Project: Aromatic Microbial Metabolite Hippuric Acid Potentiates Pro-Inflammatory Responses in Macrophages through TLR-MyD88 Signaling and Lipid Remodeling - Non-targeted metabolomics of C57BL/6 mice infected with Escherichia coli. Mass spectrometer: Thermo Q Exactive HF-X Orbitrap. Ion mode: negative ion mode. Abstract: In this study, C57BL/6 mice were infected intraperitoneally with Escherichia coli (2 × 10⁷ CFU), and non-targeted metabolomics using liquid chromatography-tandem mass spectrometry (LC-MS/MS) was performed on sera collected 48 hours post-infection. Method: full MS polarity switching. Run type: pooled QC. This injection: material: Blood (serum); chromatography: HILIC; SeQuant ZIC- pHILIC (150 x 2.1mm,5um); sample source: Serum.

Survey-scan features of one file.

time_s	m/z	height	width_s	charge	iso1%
997	290.8610	6.2e5	22	-	-
997	412.7992	2.6e5	20	-	-
998	486.7703	2.6e5	11	-	-
999	116.9285	1.3e6	6	-	-
999	448.8146	4.8e5	11	-	-
999	470.7964	3.1e5	11	-	-
999	426.8324	2.6e5	14	-	-
1002	274.8871	5.9e5	16	-	-
1003	96.9697	9.3e5	8	-	-
1003	388.8767	3.4e5	17	-	-
1004	84.0091	3.0e6	15	-	-
1004	101.0607	1.5e6	29	-	-
1004	121.0294	1.4e6	10	-	-
1004	87.0451	1.1e6	19	-	-
1004	432.8406	7.3e5	15	-	-
1005	115.0764	1.6e6	9	-	-
1005	410.8587	7.4e5	16	-	-
1005	454.8229	3.1e5	14	-	-
1005	608.8057	2.2e5	23	-	-
1005	586.8236	2.2e5	25	-	-
1006	138.0196	2.9e6	10	-	-
1006	174.9524	4.4e5	14	-	-
1007	78.9590	1.1e6	19	-	-
1007	236.9312	4.0e5	51	-	-
1007	162.9601	2.9e5	22	-	-
1010	218.9206	7.4e5	50	-	-
1011	416.8668	8.6e5	38	-	-
1011	258.9131	6.0e5	34	-	-
1012	138.0197	2.9e6	5	-	-
1012	116.9285	2.0e6	15	-	-
1013	191.0198	2.2e6	9	-	-
1013	174.9602	3.5e5	40	-	-
1013	438.8486	2.5e5	30	-	-
1014	394.8846	1.4e6	68	-	-
1015	592.8313	4.7e5	38	-	-
1015	614.8134	2.4e5	23	-	-
1016	219.1755	3.1e6	9	-	-
1016	234.9236	1.8e6	15	-	-
1018	93.0346	3.5e6	25	-	-
1018	138.0196	3.2e6	10	-	-
1018	86.9747	2.1e6	15	-	-
1018	101.0608	1.6e6	19	-	-
1018	121.0295	1.5e6	16	-	-
1018	96.9697	9.0e5	14	-	-
1019	157.1233	1.6e6	34	-	-
1019	78.9591	1.2e6	22	-	-
1020	191.0198	2.4e6	42	-	-
1020	194.9059	2.0e6	30	-	-
1020	570.8491	7.3e5	80	1	6
1020	174.9522	5.1e5	25	-	-
1021	91.0221	2.8e6	32	-	-
1021	115.0764	1.5e6	17	-	-
1021	94.9930	5.8e5	15	-	-
1022	96.9697	1.0e6	5	-	-
1023	86.9747	2.1e6	19	-	-
1024	87.0451	1.2e6	13	-	-
1026	219.1754	3.1e6	25	-	-
1026	143.1076	2.0e6	15	-	-
1026	73.0294	8.1e5	99	-	-
1026	174.9611	4.8e5	41	1	7
1030	84.0091	3.2e6	17	-	-
1030	372.9027	2.4e6	132	-	-
1031	116.9285	2.3e6	19	-	-
1031	176.9608	8.2e5	142	-	-
1032	194.9058	2.1e6	9	-	-
1032	115.0764	1.5e6	9	-	-
1032	174.9523	4.7e5	20	-	-
1034	121.0294	1.4e6	13	-	-
1034	78.9590	1.2e6	5	-	-
1034	94.9927	6.1e5	14	-	-
1036	157.1233	1.6e6	18	-	-
1036	87.0451	1.1e6	20	-	-
1037	96.9697	9.5e5	18	-	-
1038	84.0091	3.0e6	11	-	-
1038	116.9285	2.2e6	6	-	-
1041	86.9747	2.0e6	8	-	-
1043	93.0345	3.2e6	5	-	-
1043	116.9285	2.3e6	19	-	-
1043	194.9058	2.1e6	17	-	-
1044	115.0764	1.5e6	7	-	-
1044	94.9929	6.6e5	5	-	-
1045	196.9386	4.1e6	10	-	-
1045	234.9236	2.2e6	114	-	-
1045	101.0607	1.5e6	17	-	-
1045	174.9524	5.4e5	38	-	-
1045	414.8590	3.0e5	129	-	-
1047	91.0220	2.8e6	14	-	-
1048	138.0196	3.2e6	24	-	-
1048	115.0764	1.5e6	9	-	-
1048	89.0244	6.3e5	99	-	-
1049	84.0091	3.0e6	8	-	-
1049	548.8671	1.2e6	126	-	-
1049	87.0451	1.1e6	5	-	-
1051	219.1755	3.3e6	17	-	-
1051	100.9855	9.1e5	8	-	-
1052	121.0294	1.4e6	24	-	-
1053	196.9386	3.8e6	5	-	-
1053	73.0294	7.0e5	6	-	-
1055	256.9179	2.1e5	139	-	-
1057	86.9747	2.3e6	22	-	-
